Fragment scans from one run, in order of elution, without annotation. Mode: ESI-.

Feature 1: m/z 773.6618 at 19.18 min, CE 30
141.968 | 29; 227.244 | 31; 303.233 | 100; 304.236 | 51;
305.250 | 80; 306.252 | 37; 385.949 | 31; 386.227 | 30;
661.157 | 30; 713.682 | 62

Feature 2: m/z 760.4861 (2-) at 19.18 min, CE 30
152.996 | 26; 277.219 | 14; 279.232 | 48; 281.248 | 13;
303.233 | 100; 304.238 | 12; 305.248 | 66; 306.252 | 7;
439.226 | 19; 832.460 | 7

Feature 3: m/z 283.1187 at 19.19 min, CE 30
201.025 | 100

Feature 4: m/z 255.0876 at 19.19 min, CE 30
173.045 | 100

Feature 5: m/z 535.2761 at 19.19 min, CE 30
59.014 | 93; 61.988 | 100; 109.007 | 58; 370.875 | 65

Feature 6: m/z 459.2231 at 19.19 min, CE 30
59.014 | 100; 61.988 | 45; 99.045 | 39; 459.228 | 59

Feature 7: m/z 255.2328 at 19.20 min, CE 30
173.046 | 1; 255.233 | 100

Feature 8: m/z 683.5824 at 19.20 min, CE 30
84.844 | 100; 91.948 | 83; 94.807 | 93; 372.323 | 90

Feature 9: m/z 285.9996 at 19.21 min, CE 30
59.014 | 100; 67.079 | 14; 81.101 | 14; 113.881 | 16;
137.160 | 17; 190.839 | 15

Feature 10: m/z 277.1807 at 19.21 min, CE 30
59.014 | 38; 60.991 | 21; 79.989 | 19; 217.109 | 27;
234.926 | 21; 277.183 | 100

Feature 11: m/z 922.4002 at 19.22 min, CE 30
118.843 | 77; 163.231 | 78; 344.381 | 100; 860.503 | 83

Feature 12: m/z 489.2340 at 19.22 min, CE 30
59.014 | 100; 61.989 | 61; 65.943 | 66; 300.286 | 60;
436.926 | 65

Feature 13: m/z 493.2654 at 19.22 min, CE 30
59.014 | 100; 61.988 | 81; 65.076 | 50; 181.065 | 48;
278.348 | 54; 310.356 | 59; 401.159 | 58

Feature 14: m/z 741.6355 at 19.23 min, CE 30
85.223 | 100; 205.115 | 84; 208.360 | 93

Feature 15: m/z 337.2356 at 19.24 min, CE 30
57.085 | 14; 59.014 | 20; 126.131 | 12; 255.201 | 20;
255.233 | 100

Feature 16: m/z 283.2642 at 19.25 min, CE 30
201.025 | 1; 283.264 | 100

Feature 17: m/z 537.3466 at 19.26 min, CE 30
59.014 | 100; 61.988 | 45; 105.037 | 38; 161.212 | 42;
255.231 | 50; 477.325 | 86; 518.061 | 42

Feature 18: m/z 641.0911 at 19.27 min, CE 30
77.043 | 52; 87.894 | 48; 94.998 | 100; 173.026 | 78;
470.336 | 50; 601.822 | 56

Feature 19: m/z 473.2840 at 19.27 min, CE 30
59.014 | 32; 246.193 | 8; 350.139 | 11; 473.284 | 100

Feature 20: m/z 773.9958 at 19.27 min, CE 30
152.996 | 23; 303.233 | 89; 303.275 | 5; 304.237 | 18;
305.248 | 100; 306.252 | 23; 307.256 | 3; 439.227 | 9;
441.241 | 5

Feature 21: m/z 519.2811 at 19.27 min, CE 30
59.014 | 100; 61.988 | 44; 152.841 | 45; 164.195 | 40;
167.061 | 44

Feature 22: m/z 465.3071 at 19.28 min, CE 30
59.014 | 100; 165.861 | 6; 405.288 | 37; 425.846 | 7

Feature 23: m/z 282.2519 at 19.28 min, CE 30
57.035 | 7; 201.027 | 12; 226.105 | 7; 282.252 | 100

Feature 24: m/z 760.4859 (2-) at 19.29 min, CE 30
152.996 | 13; 217.462 | 12; 277.219 | 14; 279.235 | 36;
280.238 | 12; 281.247 | 18; 303.233 | 100; 305.248 | 62;
439.226 | 13; 636.428 | 12

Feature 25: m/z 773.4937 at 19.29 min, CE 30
152.996 | 25; 303.233 | 87; 304.236 | 12; 305.204 | 3;
305.249 | 100; 306.253 | 14; 439.226 | 9; 441.243 | 9

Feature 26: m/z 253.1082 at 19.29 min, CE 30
82.882 | 31; 141.094 | 23; 209.155 | 100; 221.832 | 27

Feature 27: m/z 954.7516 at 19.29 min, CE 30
241.218 | 47; 253.217 | 98; 255.233 | 36; 267.234 | 100;
282.254 | 11; 954.761 | 65

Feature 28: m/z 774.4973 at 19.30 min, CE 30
152.995 | 30; 303.233 | 90; 304.236 | 40; 305.248 | 100;
306.251 | 42; 307.258 | 6; 439.229 | 6; 440.228 | 6;
441.241 | 8; 715.600 | 5

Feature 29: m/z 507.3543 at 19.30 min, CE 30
59.014 | 100; 61.988 | 44; 110.852 | 31; 340.898 | 29

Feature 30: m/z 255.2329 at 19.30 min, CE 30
87.009 | 1; 173.046 | 1; 255.233 | 100

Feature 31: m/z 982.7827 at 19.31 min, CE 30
255.233 | 9; 267.233 | 33; 269.249 | 19; 281.249 | 100;
282.252 | 6; 283.265 | 29; 295.265 | 13; 378.246 | 3;
419.257 | 3; 982.785 | 72

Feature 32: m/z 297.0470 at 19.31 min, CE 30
119.894 | 42; 121.030 | 88; 137.925 | 48; 234.767 | 43;
253.035 | 42; 297.048 | 100

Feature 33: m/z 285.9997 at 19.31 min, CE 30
59.014 | 100; 201.248 | 16

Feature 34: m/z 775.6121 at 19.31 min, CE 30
152.995 | 20; 303.235 | 25; 304.236 | 13; 305.248 | 38;
306.251 | 27; 451.454 | 16; 547.022 | 14; 617.946 | 14;
715.597 | 100; 716.592 | 21

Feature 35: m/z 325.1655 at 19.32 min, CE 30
59.014 | 100; 61.988 | 80

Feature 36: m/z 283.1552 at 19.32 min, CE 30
201.025 | 100; 283.157 | 75

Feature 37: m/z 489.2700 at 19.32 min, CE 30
59.014 | 100; 60.031 | 48; 61.988 | 65; 87.008 | 59;
113.953 | 49

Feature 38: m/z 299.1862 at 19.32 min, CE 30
59.014 | 78; 87.009 | 33; 217.003 | 100; 299.190 | 66

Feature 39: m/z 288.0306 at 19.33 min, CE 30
59.014 | 100; 185.962 | 5; 203.973 | 13; 227.973 | 14;
228.981 | 6

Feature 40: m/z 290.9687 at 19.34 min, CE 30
59.014 | 31; 61.988 | 100; 127.001 | 15

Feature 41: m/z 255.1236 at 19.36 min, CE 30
173.046 | 100; 255.125 | 84

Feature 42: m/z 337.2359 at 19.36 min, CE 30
53.753 | 14; 59.014 | 20; 64.699 | 14; 72.654 | 13;
76.736 | 13; 117.474 | 14; 255.233 | 100; 299.946 | 14

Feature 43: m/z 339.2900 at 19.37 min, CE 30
50.829 | 11; 100.227 | 10; 120.276 | 11; 161.126 | 12;
339.288 | 100

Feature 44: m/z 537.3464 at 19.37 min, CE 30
59.014 | 100; 61.988 | 78; 64.042 | 39; 104.989 | 38;
138.888 | 35; 374.009 | 37; 477.327 | 85

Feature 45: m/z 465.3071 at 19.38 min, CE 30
59.014 | 100; 61.988 | 16; 118.782 | 7; 405.286 | 37

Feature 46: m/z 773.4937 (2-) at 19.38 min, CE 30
152.996 | 23; 303.233 | 94; 303.276 | 6; 304.237 | 21;
305.248 | 100; 305.289 | 8; 306.253 | 15; 439.225 | 9;
441.244 | 13; 1316.531 | 5

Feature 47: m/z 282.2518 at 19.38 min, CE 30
61.054 | 5; 201.026 | 11; 223.983 | 6; 249.264 | 6;
250.959 | 6; 282.251 | 100

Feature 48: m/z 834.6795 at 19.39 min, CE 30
88.074 | 19; 141.016 | 100; 223.757 | 15; 277.103 | 16

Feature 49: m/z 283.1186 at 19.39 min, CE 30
282.253 | 2; 283.156 | 1; 283.197 | 1; 283.264 | 100

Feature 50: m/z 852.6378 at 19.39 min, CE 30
100.933 | 100; 158.975 | 78; 342.367 | 9; 359.039 | 11;
448.537 | 11; 477.106 | 10; 787.691 | 10

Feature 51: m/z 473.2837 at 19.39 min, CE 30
59.014 | 47; 61.988 | 13; 179.083 | 12; 473.279 | 100

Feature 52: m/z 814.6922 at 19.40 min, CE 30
121.029 | 100; 121.959 | 20; 140.005 | 20; 320.025 | 18;
359.766 | 18; 692.653 | 100; 754.721 | 21

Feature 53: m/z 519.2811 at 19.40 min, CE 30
59.014 | 100; 61.745 | 42; 73.022 | 41; 88.802 | 46

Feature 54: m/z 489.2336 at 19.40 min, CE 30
59.014 | 100; 80.905 | 37; 199.019 | 47; 443.251 | 40

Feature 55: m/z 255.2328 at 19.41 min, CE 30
173.046 | 1; 255.233 | 100

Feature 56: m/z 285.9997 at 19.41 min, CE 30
59.014 | 100; 108.910 | 17; 113.990 | 20; 225.979 | 17

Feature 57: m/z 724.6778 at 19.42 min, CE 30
80.964 | 48; 93.069 | 51; 158.812 | 56; 282.257 | 54;
365.377 | 55; 411.389 | 65; 412.388 | 100; 455.431 | 69;
467.427 | 85; 626.215 | 50

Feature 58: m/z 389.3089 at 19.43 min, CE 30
59.014 | 100

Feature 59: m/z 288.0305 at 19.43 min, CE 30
59.014 | 100; 185.962 | 5; 203.973 | 13; 227.973 | 14;
228.980 | 4

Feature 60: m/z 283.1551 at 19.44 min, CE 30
283.156 | 1; 283.198 | 1; 283.264 | 100

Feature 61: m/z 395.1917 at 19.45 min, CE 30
51.278 | 89; 51.390 | 87; 66.438 | 100; 77.126 | 96;
79.910 | 86; 104.995 | 92; 379.887 | 100

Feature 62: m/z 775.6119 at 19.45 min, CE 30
119.862 | 12; 223.950 | 11; 250.185 | 14; 305.253 | 13;
409.756 | 14; 715.592 | 100; 716.594 | 29

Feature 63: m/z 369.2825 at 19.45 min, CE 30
59.014 | 32; 99.009 | 27; 265.716 | 10; 292.018 | 10;
369.286 | 100

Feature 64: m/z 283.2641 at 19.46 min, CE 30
201.024 | 1; 283.264 | 100

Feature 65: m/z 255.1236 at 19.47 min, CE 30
173.046 | 100; 255.123 | 76

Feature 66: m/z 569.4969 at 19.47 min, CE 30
61.889 | 70; 61.988 | 100; 123.649 | 93; 152.115 | 69;
154.345 | 81; 222.719 | 81; 308.555 | 79

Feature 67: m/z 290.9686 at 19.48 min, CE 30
59.014 | 21; 61.988 | 100; 73.030 | 7; 127.001 | 16

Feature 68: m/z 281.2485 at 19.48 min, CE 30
116.972 | 1; 281.249 | 100

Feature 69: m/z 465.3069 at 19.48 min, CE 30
59.014 | 100; 61.988 | 13; 121.030 | 6; 181.849 | 5;
405.226 | 6; 405.283 | 31

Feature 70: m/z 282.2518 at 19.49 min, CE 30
58.918 | 6; 59.014 | 10; 84.948 | 7; 92.883 | 7;
201.027 | 6; 282.252 | 100

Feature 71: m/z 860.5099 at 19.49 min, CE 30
90.329 | 96; 354.731 | 91; 364.487 | 100

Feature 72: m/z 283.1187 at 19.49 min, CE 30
201.024 | 100

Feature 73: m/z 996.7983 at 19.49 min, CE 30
269.248 | 40; 269.280 | 5; 281.093 | 5; 281.248 | 100;
282.252 | 10; 292.319 | 6; 552.181 | 5; 557.300 | 5;
615.281 | 5; 996.801 | 54

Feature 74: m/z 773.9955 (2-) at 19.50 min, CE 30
151.590 | 13; 152.997 | 20; 162.941 | 12; 173.573 | 12;
303.234 | 71; 304.236 | 18; 305.249 | 100; 306.253 | 17

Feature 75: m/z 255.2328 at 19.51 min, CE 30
173.045 | 1; 255.233 | 100

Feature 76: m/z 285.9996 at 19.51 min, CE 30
59.014 | 100; 79.302 | 15; 79.308 | 18

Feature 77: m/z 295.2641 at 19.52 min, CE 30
59.014 | 15; 88.063 | 13; 173.186 | 15; 194.903 | 14;
295.265 | 100

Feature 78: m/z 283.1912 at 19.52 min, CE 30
201.025 | 100

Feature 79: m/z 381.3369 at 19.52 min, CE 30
59.014 | 15; 121.031 | 20; 217.003 | 31; 269.982 | 17;
358.881 | 14; 381.334 | 100

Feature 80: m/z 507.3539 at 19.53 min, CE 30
59.014 | 100; 61.988 | 46; 62.981 | 31; 79.971 | 31;
251.721 | 33; 376.729 | 32

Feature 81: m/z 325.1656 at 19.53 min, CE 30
71.933 | 51; 325.166 | 100

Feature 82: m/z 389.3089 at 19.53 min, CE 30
59.014 | 100; 369.283 | 3

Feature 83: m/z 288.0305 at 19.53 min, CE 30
59.014 | 100; 185.962 | 5; 203.973 | 10; 227.973 | 16;
228.981 | 5

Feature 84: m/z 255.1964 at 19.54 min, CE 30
173.046 | 14; 255.198 | 100

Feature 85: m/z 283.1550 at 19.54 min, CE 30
59.014 | 97; 283.156 | 100

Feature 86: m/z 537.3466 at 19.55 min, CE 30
59.014 | 100; 61.988 | 46; 85.093 | 37; 126.955 | 38;
301.053 | 40; 415.167 | 37; 477.325 | 96

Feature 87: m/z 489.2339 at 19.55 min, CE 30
52.199 | 29; 59.014 | 100; 70.327 | 34; 75.352 | 32;
82.555 | 35; 101.052 | 35; 441.823 | 30

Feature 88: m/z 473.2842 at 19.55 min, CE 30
59.014 | 49; 61.971 | 7; 94.009 | 8; 473.281 | 100

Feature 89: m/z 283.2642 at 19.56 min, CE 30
201.026 | 1; 283.264 | 100

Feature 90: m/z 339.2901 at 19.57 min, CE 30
105.940 | 11; 339.290 | 100

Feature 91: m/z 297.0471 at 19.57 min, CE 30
51.975 | 26; 75.096 | 25; 121.030 | 28; 222.154 | 23;
297.048 | 100

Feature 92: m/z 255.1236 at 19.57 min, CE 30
173.046 | 100; 255.126 | 73

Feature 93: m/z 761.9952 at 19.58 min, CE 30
152.996 | 26; 279.232 | 38; 280.237 | 11; 281.248 | 19;
303.233 | 60; 304.240 | 13; 305.249 | 100; 306.253 | 20;
471.278 | 8; 725.677 | 8

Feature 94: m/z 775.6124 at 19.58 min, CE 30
296.904 | 14; 303.233 | 31; 304.235 | 17; 305.248 | 71;
306.251 | 21; 474.959 | 10; 715.592 | 100; 716.595 | 24

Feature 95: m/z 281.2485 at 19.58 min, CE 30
116.972 | 1; 281.249 | 100

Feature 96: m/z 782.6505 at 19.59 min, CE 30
124.428 | 14; 324.255 | 100; 492.998 | 16

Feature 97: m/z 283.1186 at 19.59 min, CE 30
201.025 | 100

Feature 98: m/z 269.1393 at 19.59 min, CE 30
57.035 | 100

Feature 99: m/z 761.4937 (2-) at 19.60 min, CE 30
152.996 | 17; 270.521 | 9; 277.220 | 9; 279.234 | 35;
281.250 | 17; 303.234 | 53; 305.249 | 100; 306.252 | 20;
398.978 | 10; 441.243 | 11

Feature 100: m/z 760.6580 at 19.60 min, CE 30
100.934 | 22; 152.996 | 38; 279.234 | 38; 281.250 | 34;
283.259 | 23; 303.235 | 71; 305.248 | 100

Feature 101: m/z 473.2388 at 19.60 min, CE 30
59.014 | 100; 59.961 | 27; 61.988 | 32; 87.008 | 27;
299.037 | 24

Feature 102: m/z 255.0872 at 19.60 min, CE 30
173.046 | 100

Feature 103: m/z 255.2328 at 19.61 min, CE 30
173.046 | 1; 255.233 | 100

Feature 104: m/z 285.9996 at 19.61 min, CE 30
56.923 | 14; 59.014 | 100

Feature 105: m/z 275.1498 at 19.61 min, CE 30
59.014 | 90; 64.024 | 44; 143.072 | 48; 171.994 | 50;
275.152 | 100

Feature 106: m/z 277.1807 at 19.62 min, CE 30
50.153 | 14; 59.014 | 39; 59.338 | 12; 129.408 | 12;
217.112 | 16; 277.183 | 100

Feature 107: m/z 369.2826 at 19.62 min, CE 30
51.469 | 15; 55.275 | 16; 56.089 | 15; 57.106 | 16;
59.014 | 28; 88.561 | 16; 99.009 | 24; 141.785 | 14;
369.288 | 100

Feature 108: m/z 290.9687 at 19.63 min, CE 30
59.014 | 25; 61.988 | 100; 127.001 | 12; 271.958 | 8

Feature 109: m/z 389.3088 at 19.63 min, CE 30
59.014 | 100; 369.283 | 3

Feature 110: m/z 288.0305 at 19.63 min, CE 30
59.014 | 100; 185.962 | 4; 203.973 | 11; 227.973 | 16;
228.980 | 4

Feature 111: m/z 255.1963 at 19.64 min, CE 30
173.046 | 16; 255.199 | 100

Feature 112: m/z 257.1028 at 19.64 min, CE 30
73.029 | 55; 257.106 | 100

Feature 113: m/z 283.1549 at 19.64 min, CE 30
283.198 | 1; 283.264 | 100

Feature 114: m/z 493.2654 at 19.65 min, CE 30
59.014 | 62; 61.988 | 100; 310.098 | 45

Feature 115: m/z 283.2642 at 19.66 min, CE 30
201.025 | 1; 283.264 | 100

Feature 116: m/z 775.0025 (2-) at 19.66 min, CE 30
152.996 | 12; 303.233 | 33; 304.237 | 5; 305.203 | 4;
305.249 | 100; 306.252 | 17; 439.225 | 6; 441.240 | 16;
715.591 | 20

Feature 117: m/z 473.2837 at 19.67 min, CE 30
54.917 | 7; 59.014 | 35; 462.262 | 8; 473.283 | 100

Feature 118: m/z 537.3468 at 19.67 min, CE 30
59.014 | 100; 61.988 | 40; 234.169 | 28; 316.683 | 30;
477.326 | 75

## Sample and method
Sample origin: Caenorhabditis elegans
Instrument: Thermo Orbitrap ID-X Tribrid
Sample: time: day 1 adult; medium: NGM plates with OP50, 51 mM NaCl; method: negative mode lipidomics, C18; material: whole worms (day 1 adults); genotype: osm-8(dr170) mutant; chromatography: Reversed phase; Thermo Accucore Vanquish C18+ UHPLC (100 x 2.1mm, 1.5um)
Data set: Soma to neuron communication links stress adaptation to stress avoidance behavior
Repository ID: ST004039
